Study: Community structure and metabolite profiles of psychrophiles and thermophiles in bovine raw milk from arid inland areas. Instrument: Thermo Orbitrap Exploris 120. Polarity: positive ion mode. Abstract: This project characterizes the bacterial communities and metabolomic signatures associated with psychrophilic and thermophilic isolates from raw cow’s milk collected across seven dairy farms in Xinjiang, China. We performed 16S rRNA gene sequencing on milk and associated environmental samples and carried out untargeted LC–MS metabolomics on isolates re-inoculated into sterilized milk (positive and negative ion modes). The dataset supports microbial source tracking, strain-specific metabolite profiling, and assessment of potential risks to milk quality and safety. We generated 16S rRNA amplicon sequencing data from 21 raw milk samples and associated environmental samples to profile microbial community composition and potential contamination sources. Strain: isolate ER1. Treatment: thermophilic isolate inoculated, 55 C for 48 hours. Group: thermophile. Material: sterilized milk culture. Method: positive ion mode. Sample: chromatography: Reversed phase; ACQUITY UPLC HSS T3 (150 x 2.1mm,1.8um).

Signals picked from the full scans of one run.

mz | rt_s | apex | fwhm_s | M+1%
173.1649 | 308 | 5.5e4 | 3 | -
347.4274 | 308 | 4.0e4 | 2 | -
301.2850 | 308 | 6.5e4 | 2 | -
455.1637 | 308 | 4.5e4 | 2 | -
102.5355 | 308 | 3.8e4 | 8 | -
451.1689 | 309 | 1.7e5 | 3 | 22
411.1764 | 309 | 1.6e5 | 3 | 29
308.2948 | 309 | 5.4e4 | 4 | -
394.0362 | 309 | 5.0e4 | 8 | -
394.2871 | 309 | 4.3e4 | 2 | -
429.1867 | 309 | 4.4e5 | 3 | 22
337.1985 | 309 | 9.5e4 | 3 | -
344.2122 | 309 | 6.5e4 | 2 | -
213.1135 | 309 | 5.1e4 | 3 | -
135.0441 | 309 | 4.8e4 | 3 | -
315.4305 | 309 | 4.0e4 | 4 | -
130.5332 | 309 | 3.8e4 | 4 | -
299.1102 | 309 | 2.0e5 | 3 | 20
310.3105 | 309 | 1.1e5 | 3 | -
100.5126 | 309 | 6.7e4 | 3 | -
456.8177 | 309 | 4.9e4 | 2 | -
277.1280 | 309 | 3.5e4 | 2 | -
110.5219 | 309 | 2.2e5 | 49 | -
248.1624 | 309 | 6.9e4 | 2 | -
651.0072 | 309 | 4.2e4 | 3 | -
166.0223 | 309 | 3.7e4 | 2 | -
188.1071 | 309 | 3.6e4 | 10 | -
195.0652 | 310 | 3.2e5 | 4 | 14
650.8065 | 310 | 7.0e4 | 5 | -
267.9855 | 310 | 5.1e4 | 2 | -
252.1585 | 310 | 4.0e4 | 7 | -
137.0458 | 310 | 4.2e4 | 12 | -
384.3086 | 310 | 3.1e5 | 3 | 28
102.0338 | 310 | 2.9e5 | 18 | -
133.0284 | 310 | 6.0e4 | 3 | -
273.1675 | 310 | 4.3e4 | 5 | -
150.9958 | 310 | 4.0e4 | 5 | -
406.3526 | 311 | 2.4e5 | 2 | 27
377.1809 | 311 | 2.0e5 | 2 | -
542.8417 | 311 | 8.8e4 | 2 | -
